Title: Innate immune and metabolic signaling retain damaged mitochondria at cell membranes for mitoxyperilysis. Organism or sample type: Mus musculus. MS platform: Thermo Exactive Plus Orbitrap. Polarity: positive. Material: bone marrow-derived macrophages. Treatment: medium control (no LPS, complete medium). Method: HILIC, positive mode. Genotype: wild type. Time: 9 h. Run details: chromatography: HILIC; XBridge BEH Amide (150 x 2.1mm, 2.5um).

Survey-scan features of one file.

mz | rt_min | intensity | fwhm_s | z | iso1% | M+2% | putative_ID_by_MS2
151.0964 | 5.36 | 8.9e6 | 9 | 1 | 6 | - |
706.5358 | 5.36 | 4.6e6 | 14 | 1 | 39 | 10 | PC 30:0, C38H76NO8P [M+H]+
144.9820 | 5.36 | 3.9e6 | 32 | - | - | - |
123.0551 | 5.39 | 4.6e8 | 12 | 1 | 8 | - | C6H7N2O+
104.9922 | 5.39 | 6.1e6 | 18 | - | - | - |
124.0522 | 5.39 | 3.9e6 | 9 | - | - | - |
85.0759 | 5.51 | 6.0e6 | 25 | 1 | 4 | - |
156.1381 | 5.74 | 3.2e8 | 16 | 1 | 10 | - |
101.0709 | 5.74 | 3.5e6 | 166 | - | - | - |
85.0395 | 6.01 | 2.2e7 | 44 | 1 | 3 | - |
100.0630 | 6.01 | 3.9e6 | 44 | 1 | 5 | - |
179.0925 | 6.13 | 4.1e6 | 44 | - | - | - | C8H11N4O+
149.0820 | 6.16 | 6.7e6 | 28 | - | - | - |
67.0291 | 6.16 | 5.3e6 | 28 | - | - | - |
271.2624 | 6.20 | 2.1e7 | 88 | 1 | 17 | 1 | C17H35O2+
125.0901 | 6.20 | 1.2e7 | 44 | - | - | - |
167.0925 | 6.20 | 8.5e6 | 28 | 1 | 8 | 1 |
297.2779 | 6.20 | 5.5e6 | 90 | 1 | 20 | - |
84.0555 | 6.32 | 6.4e6 | 28 | - | - | - |
187.1439 | 6.47 | 9.7e7 | 18 | 1 | 10 | - |
83.0602 | 6.47 | 8.2e6 | 69 | - | - | - | C4H7N2+
124.0868 | 6.51 | 1.7e8 | 21 | - | - | - |
123.0790 | 6.51 | 1.3e8 | 18 | 1 | 7 | - |
82.0524 | 6.51 | 9.2e7 | 16 | 1 | 4 | 6 |
81.0447 | 6.51 | 3.2e7 | 44 | 1 | 5 | 2 |
163.0976 | 6.51 | 1.2e7 | 88 | - | - | - | C8H11N4+
98.0712 | 6.51 | 8.1e6 | 88 | 1 | 5 | - | C4H8N3+
99.0552 | 6.51 | 7.9e6 | 44 | 1 | 5 | 4 | C4H7N2O+
140.0817 | 6.51 | 7.9e6 | 16 | 1 | 5 | - |
139.0739 | 6.51 | 6.7e6 | 9 | 1 | 5 | - |
149.0820 | 6.51 | 6.1e6 | 12 | 1 | 8 | - |
67.0291 | 6.51 | 5.6e6 | 12 | - | - | - |
60.0446 | 6.51 | 5.4e6 | 18 | 1 | 6 | - |
83.0603 | 7.01 | 7.8e6 | 86 | 1 | 5 | 3 | C4H7N2+
84.0555 | 7.01 | 6.0e6 | 9 | 1 | 4 | - |
149.0821 | 7.01 | 4.8e6 | 16 | 1 | 8 | - |
67.0291 | 7.01 | 4.3e6 | 16 | 1 | 4 | - |
84.0556 | 7.32 | 4.6e6 | 16 | - | - | - |
156.1382 | 7.82 | 9.0e6 | 39 | 1 | 10 | - |
117.1386 | 7.82 | 3.4e6 | 108 | - | - | - | C6H17N2+
145.1698 | 7.86 | 1.4e7 | 77 | 1 | 9 | - | C8H21N2+
217.1043 | 7.86 | 6.4e6 | 18 | 1 | 8 | - |
195.1225 | 7.86 | 4.0e6 | 23 | 1 | 8 | - |
355.0625 | 7.97 | 5.8e6 | 16 | 1 | 19 | 4 |
173.0783 | 8.05 | 5.4e6 | 25 | 1 | 6 | - |
298.0961 | 8.72 | 1.8e7 | 19 | 1 | 12 | 4 | 5'-methylthioadenosine, C11H15N5O3S [M+H]+
123.0790 | 8.91 | 9.2e6 | 21 | - | - | - |
82.0525 | 8.91 | 7.0e6 | 21 | - | - | - |
80.9478 | 9.16 | 1.4e7 | 77 | - | - | - |
82.9448 | 9.19 | 4.6e6 | 79 | - | - | - |
380.1629 | 9.23 | 1.6e7 | 14 | 1 | 20 | 3 |
160.0426 | 9.27 | 2.0e7 | 17 | 1 | 6 | 4 |
335.1052 | 9.27 | 1.5e7 | 14 | 1 | 17 | 4 | Penicillin G, C16H18N2O4S [M+H]+
176.0705 | 9.27 | 9.1e6 | 17 | 1 | 10 | - | C10H10NO2+
357.0871 | 9.31 | 9.8e6 | 14 | 1 | 15 | 4 |
185.1147 | 9.35 | 6.8e7 | 93 | 1 | 9 | 1 |
339.2884 | 9.67 | 3.8e6 | 12 | 1 | 20 | - | C21H39O3+
760.5821 | 9.95 | 5.5e6 | 14 | 1 | 49 | 12 | PC 34:1, C42H82NO8P [M+H]+
732.5518 | 9.95 | 4.5e6 | 12 | 1 | 40 | - |
170.0810 | 10.11 | 1.6e7 | 52 | 1 | 9 | 1 | C8H11NO3 [M+H]+
61.0398 | 10.31 | 3.4e6 | 33 | - | - | - |
703.5723 | 10.35 | 1.4e8 | 12 | 1 | 45 | 11 |
725.5544 | 10.35 | 1.7e7 | 12 | 1 | 44 | 9 |
184.0731 | 10.35 | 4.8e6 | 14 | 1 | 6 | - |
701.5569 | 10.35 | 4.2e6 | 12 | 1 | 41 | - |
689.5566 | 10.39 | 4.2e6 | 12 | 1 | 37 | 8 |
675.5407 | 10.43 | 8.7e6 | 12 | 1 | 38 | 8 | SM 32:1;O2, C37H75N2O6P [M+H]+
415.2104 | 10.47 | 1.5e7 | 7 | 1 | 25 | - |
488.2998 | 10.47 | 1.4e7 | 7 | 1 | 32 | - |
400.3411 | 10.47 | 8.7e6 | 9 | 1 | 25 | 3 | C23H46NO4+
432.2370 | 10.47 | 7.0e6 | 7 | - | - | - |
460.2684 | 10.47 | 5.3e6 | 7 | - | - | - | C26H38NO6+
415.2105 | 10.63 | 1.8e7 | 9 | 1 | 26 | - |
432.2371 | 10.63 | 7.8e6 | 9 | 1 | 27 | - |
473.2638 | 10.63 | 6.6e6 | 9 | 1 | 27 | - |
460.2685 | 10.63 | 6.0e6 | 9 | 1 | 27 | - | C26H38NO6+
489.3033 | 10.63 | 4.4e6 | 9 | - | - | - |
309.1113 | 10.63 | 3.6e6 | 9 | 1 | 19 | - |
351.3490 | 10.67 | 5.3e6 | 30 | 1 | 21 | 31 |
813.6816 | 10.71 | 7.0e6 | 14 | 1 | 47 | 11 | SM 42:2;O2, C47H93N2O6P [M+H]+
466.3284 | 10.71 | 5.3e6 | 12 | 1 | 23 | - | C23H49NO6P+
627.5328 | 10.74 | 8.3e6 | 12 | 1 | 41 | - |
731.6038 | 10.74 | 5.1e6 | 14 | 1 | 47 | 12 | SM 36:1;O2, C41H83N2O6P [M+H]+
703.5722 | 10.78 | 1.2e8 | 14 | 1 | 42 | 10 |
464.3127 | 10.78 | 4.8e6 | 9 | 1 | 25 | - |
242.2837 | 10.82 | 4.5e8 | 21 | 1 | 17 | 1 | C16H36N+
184.0731 | 10.82 | 4.6e6 | 12 | 1 | 7 | - |
524.3705 | 10.86 | 4.0e7 | 11 | 1 | 29 | 5 | LPC 18:0, C26H54NO7P [M+H]+
438.2969 | 10.86 | 1.6e7 | 9 | 1 | 21 | - | LPE O-16:1, C21H44NO6P [M+H]+
491.5058 | 10.86 | 1.3e7 | 16 | 1 | 35 | 28 |
519.5372 | 10.86 | 8.8e6 | 21 | 1 | 31 | 31 |
675.5407 | 10.86 | 5.2e6 | 9 | 1 | 43 | - | SM 32:1;O2, C37H75N2O6P [M+H]+
124.0869 | 10.86 | 4.3e6 | 9 | - | - | - |
603.5337 | 10.90 | 7.9e6 | 14 | 1 | 44 | 5 | C39H72O5 [M+H-H2O]+
284.3304 | 10.90 | 7.7e6 | 26 | 1 | 21 | - | C19H42N+
522.3549 | 10.94 | 1.9e7 | 9 | 1 | 28 | - | LPC 18:1, C26H52NO7P [M+H]+
214.2526 | 10.98 | 5.5e8 | 18 | 1 | 15 | 1 |
228.2681 | 10.98 | 9.2e7 | 18 | 1 | 17 | 1 | C15H34N+
463.4745 | 10.98 | 1.9e7 | 11 | 1 | 28 | 31 |
278.1849 | 10.98 | 5.6e6 | 14 | 2 | 29 | - |
